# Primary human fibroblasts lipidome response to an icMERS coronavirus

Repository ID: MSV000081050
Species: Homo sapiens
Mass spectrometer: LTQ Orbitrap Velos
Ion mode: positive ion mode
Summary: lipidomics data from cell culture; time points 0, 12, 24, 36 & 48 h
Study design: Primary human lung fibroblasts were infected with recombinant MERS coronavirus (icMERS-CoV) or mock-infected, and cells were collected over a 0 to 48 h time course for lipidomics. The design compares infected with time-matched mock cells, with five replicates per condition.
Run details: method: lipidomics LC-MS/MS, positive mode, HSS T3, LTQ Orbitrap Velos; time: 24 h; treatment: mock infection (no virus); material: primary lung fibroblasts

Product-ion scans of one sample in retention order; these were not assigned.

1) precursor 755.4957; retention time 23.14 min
strong (>30%): 493.8392 696.6291 697.6611 737.5629 738.7333 747.1351
medium (5-30%): 283.3339 357.3600 479.1815 530.0390 543.4954 549.4730 634.9234 670.3648 694.0005 695.4552 701.4427 716.2127

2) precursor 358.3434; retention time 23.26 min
strong (>30%): 246.1941 298.3734 303.1963 330.2658 340.3256 341.2216
medium (5-30%): 138.1439 247.3098 253.1797 295.2447 297.3395 299.1935 302.2686 311.1376 313.3211 314.8936 322.3450 323.2275

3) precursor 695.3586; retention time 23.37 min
strong (>30%): 183.9592 307.3081 328.8836 451.6723 524.5613 594.4564 636.5551 637.4683 651.1495 652.4979 663.6730 677.5855 678.6802 686.6901 687.3218
medium (5-30%): 502.4992 571.8851 676.8742

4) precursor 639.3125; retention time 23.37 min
strong (>30%): 527.1866 583.2492
medium (5-30%): 394.0901 395.0919 526.1844 582.2463 639.3118
weak (<5%): 337.0241 338.0277 339.0289 393.0869 471.1235 525.1797

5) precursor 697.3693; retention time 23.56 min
strong (>30%): 581.2432 637.3052
medium (5-30%): 138.1810 141.1674 142.0765 599.4998 659.2874
weak (<5%): 188.8237

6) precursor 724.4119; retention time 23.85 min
strong (>30%): 675.5229 690.6046 692.6021
medium (5-30%): 637.5270 639.3040 647.5938 661.9149 674.5523 689.7169 706.5231 707.5488
weak (<5%): 184.1365 506.4130 549.5344 626.6081 664.4113 665.5057 682.5276

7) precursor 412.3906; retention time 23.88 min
strong (>30%): 376.4042 394.2759 395.3458
medium (5-30%): 301.1886 334.3251 352.2682 353.1856 354.3388 367.3629 377.3655
weak (<5%): 211.9354 216.0375 273.1100 283.2357 335.3024 349.4165 380.2816 384.4534

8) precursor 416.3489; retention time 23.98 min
strong (>30%): 283.2388 297.3398 399.3483
medium (5-30%): 331.2542 333.2376 339.2275 357.8896 371.4196 398.3193 400.3043
weak (<5%): 221.0846 247.2622 257.1816 284.2738 335.1116 353.3455 366.2671 372.1378

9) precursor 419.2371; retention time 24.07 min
strong (>30%): 116.9872 221.0715 297.1401
medium (5-30%): 193.0400 219.0900 401.2760
weak (<5%): 181.0168 296.3671 323.1861 341.1879

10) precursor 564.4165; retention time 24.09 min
strong (>30%): 480.4283 508.3905
medium (5-30%): 481.3961 509.3912
weak (<5%): 424.4004 546.4443 547.4980

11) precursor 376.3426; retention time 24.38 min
strong (>30%): 113.0596 128.9535 131.0703 293.1865 302.1853 358.2503

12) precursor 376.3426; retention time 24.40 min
strong (>30%): 112.9706 130.9561
medium (5-30%): 82.9995 85.1003 95.1025 331.3123 358.3861
weak (<5%): 97.0911 111.1281 123.0477 127.1234 137.0888 153.0589 156.0453 275.2833 293.2175 302.2403 341.3609

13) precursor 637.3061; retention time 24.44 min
strong (>30%): 525.1804 581.2425
medium (5-30%): 184.0736 337.0238 393.0860 637.3063
weak (<5%): 469.1172

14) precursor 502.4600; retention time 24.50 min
strong (>30%): 363.3786 390.4123
medium (5-30%): 140.0663 389.3742 485.3694
weak (<5%): 251.1849 277.2352 391.3686

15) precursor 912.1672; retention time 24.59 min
strong (>30%): 538.1481 556.2021
medium (5-30%): 339.9458 895.0958
weak (<5%): 510.2347 555.5977 559.4376 825.5786 827.7051 845.3782 852.5737 853.8354 854.5935 867.3707 880.4361 881.1427 893.7548

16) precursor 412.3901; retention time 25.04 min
strong (>30%): 301.1662 353.3640 367.2116 395.4074
medium (5-30%): 227.0998 231.2390 255.0732 273.2609 291.0967 334.7139 339.1269 350.4031 354.1958 357.2876 368.1969 371.2430 377.4314 396.3448

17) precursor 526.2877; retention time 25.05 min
strong (>30%): 184.0734 465.2350 526.2875
medium (5-30%): 104.1068 105.1101 167.9798 185.0770 186.0777 508.3656
weak (<5%): 483.2440

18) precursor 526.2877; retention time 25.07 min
strong (>30%): 465.2447 508.4162
medium (5-30%): 184.0046 509.4825 518.0328
weak (<5%): 167.9645 185.0263 466.2403

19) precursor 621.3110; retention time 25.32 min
strong (>30%): 565.3003
medium (5-30%): 566.3230
weak (<5%): 415.2294 563.4934 603.5120 613.4653

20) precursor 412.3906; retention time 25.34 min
strong (>30%): 352.4178 367.3963 394.4362 395.4309
medium (5-30%): 109.0398 199.0770 231.2169 286.7625 301.2264 327.0272 337.2592 349.7328 353.2681 354.3380 356.3413 357.2696 369.2490 370.3969

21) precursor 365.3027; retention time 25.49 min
strong (>30%): 347.2858
medium (5-30%): 97.0319 123.1299 187.0727 193.2096 221.2044 243.1709 305.3303 307.3285 309.3360 319.3677 329.4087 348.2919
weak (<5%): 194.1455 265.3147 273.2685 281.2844 320.7380

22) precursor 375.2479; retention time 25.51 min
strong (>30%): 301.2537
medium (5-30%): 104.9831 136.9600 302.2322
weak (<5%): 118.1607 249.2719 291.2459 293.3160 315.3416 330.3290

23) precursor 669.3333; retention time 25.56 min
strong (>30%): 369.1824 557.2062 613.2683 669.3312
medium (5-30%): 181.0260 301.1558 313.1191
weak (<5%): 245.0943 283.1093 501.1438

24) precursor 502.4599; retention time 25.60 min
strong (>30%): 363.3412 377.2899 390.3926
medium (5-30%): 140.1298 251.1734 389.4195 391.3896 484.4073 485.4621
weak (<5%): 281.1306 327.3394 361.4413 416.9249 427.3972 442.4448 447.3109 467.4774

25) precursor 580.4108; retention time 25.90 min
strong (>30%): 496.3657
medium (5-30%): 497.3879 524.3914 562.4050
weak (<5%): 439.3861 440.3124 478.4827 525.3290 563.4017

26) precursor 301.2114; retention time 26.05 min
strong (>30%): 175.0615 227.1855 240.1826 283.1853 284.2003
medium (5-30%): 81.0643 149.1846 179.1677 189.2138 213.1248 231.2483 239.1053 242.2370 245.2048 255.1984 259.0746 270.2002 273.1684

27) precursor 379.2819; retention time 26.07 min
strong (>30%): 319.1866 334.3469 361.3369
medium (5-30%): 279.3145 321.3723 323.3317 335.3281 362.4339
weak (<5%): 155.1317 221.2344 250.1585 267.2647 320.3436 337.2990 343.3826 363.0951 364.3225 371.0328

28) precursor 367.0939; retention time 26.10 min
strong (>30%): 308.9706 340.0399 349.3056
medium (5-30%): 123.0349 137.1502 165.1338 205.2018 307.3145 311.3111 331.3090
weak (<5%): 109.0618 159.9590 163.1509 181.0948 235.1530 237.1551 265.2524 310.2731

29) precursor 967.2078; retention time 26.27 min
strong (>30%): 641.5870 689.2435 711.4254 870.6830 882.4465 907.5255 909.6041 949.7993
medium (5-30%): 399.3252 630.9325 838.9121 850.2051 883.5166 885.0855 908.5184 923.5366 930.3928 953.8487

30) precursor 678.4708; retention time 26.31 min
strong (>30%): 183.9814
medium (5-30%): 301.1868 660.5289 661.5745
weak (<5%): 398.9671 400.2371 423.3510 505.4917 566.5048 573.5461 591.4603 593.5933 618.5074 620.4038 646.5754

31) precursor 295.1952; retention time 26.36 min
strong (>30%): 277.2456
medium (5-30%): 95.0265 97.0605 109.0589 111.0501 123.1040 125.1089 137.1043 151.1754 169.0441 171.1935 177.1474 193.2485 211.0534 235.1789 253.1985 259.2313 278.1219

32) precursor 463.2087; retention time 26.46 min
strong (>30%): 224.9789 463.2093
medium (5-30%): 184.8886 223.9781 459.1772 461.1935
weak (<5%): 109.1013 123.1171 207.9761 208.9834 222.9766 460.1917

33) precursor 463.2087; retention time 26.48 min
strong (>30%): 445.4052 446.2632
medium (5-30%): 184.9708 206.9600 301.2462 323.2798 376.2729 381.3254 387.3678 389.2726 403.3123 405.3661 417.3348 419.3433 427.3067 444.4363 460.2186 461.2666

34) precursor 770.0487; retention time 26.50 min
strong (>30%): 761.1851
medium (5-30%): 221.0520 334.1292 341.3928 355.6960 385.3252 399.6852 635.0519 685.4246 694.8998 710.6467 711.6482 717.3158 739.4339 740.3297 752.7953 762.1101
weak (<5%): 684.7421

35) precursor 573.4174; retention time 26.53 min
strong (>30%): 295.0709 426.3954 510.5494 555.4977 556.4409
medium (5-30%): 255.1586 317.0569 435.4793 455.4319 487.5949 488.5397 513.4543 514.5369 515.5371 519.5890 530.5406 538.5291 541.5069

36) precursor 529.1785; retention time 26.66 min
strong (>30%): 444.3003 511.4118 512.2513
medium (5-30%): 137.0702 149.1256 283.1236 340.0247 341.3395 441.1353 447.3000 453.5506 466.4530 469.3672 470.6855 473.3572 484.7817 493.5489 510.6112

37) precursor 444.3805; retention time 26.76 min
strong (>30%): 301.2935 384.1154 386.3243 399.4821 427.4264 429.2218
medium (5-30%): 149.0560 318.2679 323.2005 351.3771 363.3857 365.3169 371.3742 381.4571 387.3006 403.2193 418.8534 435.8828

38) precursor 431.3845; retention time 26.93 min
strong (>30%): 173.0463 244.1152
medium (5-30%): 149.0429 163.0811 191.0823 209.0812 226.1415 228.1348 243.1586
weak (<5%): 95.0327 107.0194 131.0026 181.1113 198.1859 208.0926 227.1288 272.1681 386.3604

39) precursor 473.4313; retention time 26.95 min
strong (>30%): 417.3715 455.4952 456.4203
medium (5-30%): 233.1597 244.2840 307.2765 311.3695 312.3677 361.3523 385.1483 388.7211 410.5021 413.3578 414.2877 415.3462 420.3448 427.8442 437.3412

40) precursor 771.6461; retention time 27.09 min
strong (>30%): 754.6911
medium (5-30%): 184.1085 710.5983 712.6308 740.7621 759.2800
weak (<5%): 177.0941 309.3273 353.2231 559.3936 641.6882 674.5936 686.4034 690.3439 695.6260 711.4656 713.6127 753.5778

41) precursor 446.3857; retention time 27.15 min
strong (>30%): 428.4302 429.4844 430.1223
medium (5-30%): 148.9558 255.9985 288.2010 351.3226 360.3030 361.3458 373.2974 383.4367 388.3856 389.4238 400.8418 404.4221 410.4508 431.2491 437.8418

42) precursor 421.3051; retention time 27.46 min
strong (>30%): 376.3101 403.4241
medium (5-30%): 193.0887 361.3823 385.3277 404.4742
weak (<5%): 151.0653 223.2412 239.1682 286.0623 299.2256 309.2121 321.3434 323.3427 333.4029 346.8901 363.4401 365.3279

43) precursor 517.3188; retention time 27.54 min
strong (>30%): 321.1898 323.2510 377.2338
medium (5-30%): 258.1649 309.2604 359.2483 379.3657 391.3522 404.3717 412.6708 414.2945 429.5067 433.1322 445.5173 449.3259 454.5250 457.3954 459.5211

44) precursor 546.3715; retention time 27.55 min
strong (>30%): 104.1069 487.2799
medium (5-30%): 97.9875 174.0342 307.8182 322.3442 413.7283

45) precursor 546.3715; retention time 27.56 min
strong (>30%): 487.3950 528.5474 529.4605
medium (5-30%): 133.0325 255.2695 319.2936 348.4225 353.3957 403.3114 448.3814 473.4711 483.4554 486.3544 488.4096 489.2895 501.5625 502.3873 538.0110

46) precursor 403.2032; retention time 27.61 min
strong (>30%): 347.1336
medium (5-30%): 283.2475 329.1902 348.1259 358.3187 385.3556
weak (<5%): 235.1710 279.2691 291.1435 318.0437 333.2616 343.2397 361.3810 386.4680

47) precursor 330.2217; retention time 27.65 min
strong (>30%): 270.2037 312.2511
medium (5-30%): 130.0934 177.0466 245.0065 253.1488 255.2608 272.1004 274.2186 285.2457 299.6900 302.3150 313.2542
weak (<5%): 79.0968 227.1895 273.2446 286.1129 287.3107

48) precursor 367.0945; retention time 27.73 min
strong (>30%): 309.0121 349.3875
medium (5-30%): 151.1087 265.3087 293.2718 307.3351 340.1885 350.3970
weak (<5%): 109.0837 123.1259 137.1536 179.2196 223.2354 281.1854 299.3718 310.3422 322.7317 339.3801

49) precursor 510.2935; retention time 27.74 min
strong (>30%): 167.9798 449.2407 510.2931
medium (5-30%): 104.1069 184.0739 291.1943 384.2292 426.3116 467.2512
weak (<5%): 181.0267 240.0998

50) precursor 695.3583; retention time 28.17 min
strong (>30%): 561.6140 571.3640 576.2784 594.5837 610.2324 611.2961 620.4506 632.6913 635.6675 637.5275 639.5120 658.0656 677.6825 686.6834
medium (5-30%): 404.2749 509.4645 549.4673 595.3724

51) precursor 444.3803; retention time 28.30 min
strong (>30%): 223.1456 224.1313 325.3063 386.0644 387.4558 388.2778 426.4200 427.3213 429.1409
medium (5-30%): 289.1511 311.3156 331.1847 356.2352 359.1308 359.9409 363.3111 399.2758 409.4263

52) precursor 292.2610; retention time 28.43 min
strong (>30%): 292.2611
weak (<5%): 105.1217 128.9533 144.8308 156.8656 206.9776 244.8878 274.1789

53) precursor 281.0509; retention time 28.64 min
strong (>30%): 281.0513
weak (<5%): 95.0853 97.1010 109.1013 123.1165 124.8692 144.0296 194.8803 202.2440 221.0070 263.2337

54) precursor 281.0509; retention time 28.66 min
strong (>30%): 263.2763
medium (5-30%): 109.1215 123.1048 137.1395 139.1332 151.1611 165.1273 169.1175 193.0974 199.1075 223.2609 225.1786 264.2705
weak (<5%): 111.0625 125.1635 156.9270 183.2169 221.1945

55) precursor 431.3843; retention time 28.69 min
strong (>30%): 228.1646 244.0921
medium (5-30%): 163.0943 173.0985 175.0943 181.1245 191.0887 193.1153 198.1363 209.0951 211.1358 226.1375 227.1254 311.3104 312.2922
weak (<5%): 149.0358 272.2004 386.2682

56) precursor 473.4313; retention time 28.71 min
strong (>30%): 413.3707 417.3751 455.3985 456.3617
medium (5-30%): 167.1229 267.2690 287.2048 315.3760 324.3236 347.3129 389.1976 408.9559 414.6978 415.4974 428.4501 429.3915 443.3667 448.1266

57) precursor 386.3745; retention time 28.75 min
strong (>30%): 368.4021 369.3517
medium (5-30%): 123.1609 205.2127 217.2119 297.3087 301.3064 302.1087 310.3385 312.2814 323.8430 328.3141 329.1883 330.2878 342.2464 343.0691 345.2419 351.3183

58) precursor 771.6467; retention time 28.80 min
strong (>30%): 183.9752 500.4472 565.8585 618.7739 636.4550 673.9497 687.3820 695.6858 697.6057 710.2531 712.8135 713.6387 728.1247 734.4562 739.2722 740.6085 753.5377
medium (5-30%): 632.9732

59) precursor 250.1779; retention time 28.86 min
strong (>30%): 132.0801 133.1783 192.2160 206.0602 207.1465 209.2075 222.1209 233.1631
medium (5-30%): 111.1201 118.0531 119.0673 122.9988 140.0886 161.9077 189.8410 204.1812 214.2329 223.0282

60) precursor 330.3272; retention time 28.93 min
strong (>30%): 312.2913 313.2824
medium (5-30%): 270.1021
weak (<5%): 229.1836 268.3021 314.2112

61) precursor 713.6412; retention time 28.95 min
strong (>30%): 574.3211 628.0123 629.2537 631.2089 632.4299 655.4750 669.8615 678.3527 695.3774 696.3595
medium (5-30%): 328.2773 431.0317 501.3345 650.3257 653.4444 656.3370 667.9094 671.4104

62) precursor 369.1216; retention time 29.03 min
strong (>30%): 149.0449 281.0512 299.0619
medium (5-30%): 147.0658 167.0555 340.3574 341.3605
weak (<5%): 225.0435

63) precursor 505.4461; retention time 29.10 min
strong (>30%): 281.1618 393.3222 488.3582
medium (5-30%): 239.1450 240.1716 394.3116 419.4206 428.3371 445.1584 447.3672 487.4019
weak (<5%): 362.3531 430.2731 442.2912 448.4702 469.8633 489.3390 490.3950

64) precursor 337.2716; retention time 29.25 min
strong (>30%): 319.3463
medium (5-30%): 95.1228 109.1087 121.1173 123.1050 151.1821 197.2181 211.2636 253.2326 277.2832 279.2877 281.2772 320.3197
weak (<5%): 165.1727 193.1765 207.2391 209.2012 291.3164

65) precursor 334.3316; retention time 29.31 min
strong (>30%): 317.3655
medium (5-30%): 123.0274 137.0620 196.1023 198.1907 203.2082 210.1082 224.2134 226.2319 250.2686 261.3137 278.3203 299.2247 316.2577
weak (<5%): 179.1680 207.2166 252.2719 264.3017

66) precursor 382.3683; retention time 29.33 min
strong (>30%): 364.3832 365.4474
medium (5-30%): 97.1219 125.0953 137.0435 212.2034 308.3402 323.2174 326.4041 327.3042 346.4176
weak (<5%): 152.0911 165.1487 166.1179 181.1590 281.2341 325.3188 338.3335

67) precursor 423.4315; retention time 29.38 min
strong (>30%): 140.0587 377.3767 405.3902
medium (5-30%): 349.4336 350.4165 363.2912 365.2180 367.3311 378.3471 387.3635 406.4243
weak (<5%): 123.0945 311.1673 321.3743 337.2418 366.1925 391.4420 414.9536

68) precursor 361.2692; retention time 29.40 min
strong (>30%): 305.0705 343.3909
medium (5-30%): 80.9945 95.0228 109.0083 115.0482 126.0036 163.1291 210.1393 211.1470 235.2284 258.2160 263.1641 306.0894 307.2027 319.1463 344.2971 359.4209

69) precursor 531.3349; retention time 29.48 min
strong (>30%): 475.3058 513.4755
medium (5-30%): 361.4425 400.3332 401.2278 426.2181 457.3676 471.3021 472.4398 473.4424 474.4144 486.5445 514.3279 522.5004
weak (<5%): 177.0689 446.1807 447.1629 495.9643

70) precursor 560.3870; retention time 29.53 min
strong (>30%): 475.1693 500.5517 515.3579 542.5067 543.4904
medium (5-30%): 429.2199 476.1656 479.3698 497.4395 499.5298 501.4637 502.5642 504.5490 505.8102 516.2225 524.6310 525.3574 537.1415

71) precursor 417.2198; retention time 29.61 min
strong (>30%): 361.1365
medium (5-30%): 319.0905 363.2680 375.1879 399.3704
weak (<5%): 305.0909 362.1797 372.2238 376.3264 400.4253

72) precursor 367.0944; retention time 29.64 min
strong (>30%): 95.0851 97.1008 109.1011 111.1164 123.1166 125.1312 128.9535 137.1329 142.9503 167.1428 205.1929 240.2325 254.2498 268.2614 282.7410 299.3240 324.3203
medium (5-30%): 163.8301

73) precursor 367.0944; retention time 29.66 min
strong (>30%): 309.1248 331.3318 340.2208 349.3405
medium (5-30%): 97.0869 123.1073 151.1303 165.1434 193.2474 207.2213 213.2542 255.1839 293.1911 307.3024 311.1968 321.3207 348.2545 350.4235

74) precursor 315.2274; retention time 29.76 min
strong (>30%): 116.9721 259.2845 297.2777
medium (5-30%): 161.1423 167.1189 187.2068 188.0071 193.0905 197.1543 229.2145 234.1021 245.0767 255.2610 256.3208 269.1744 287.2155 292.8755 307.1895
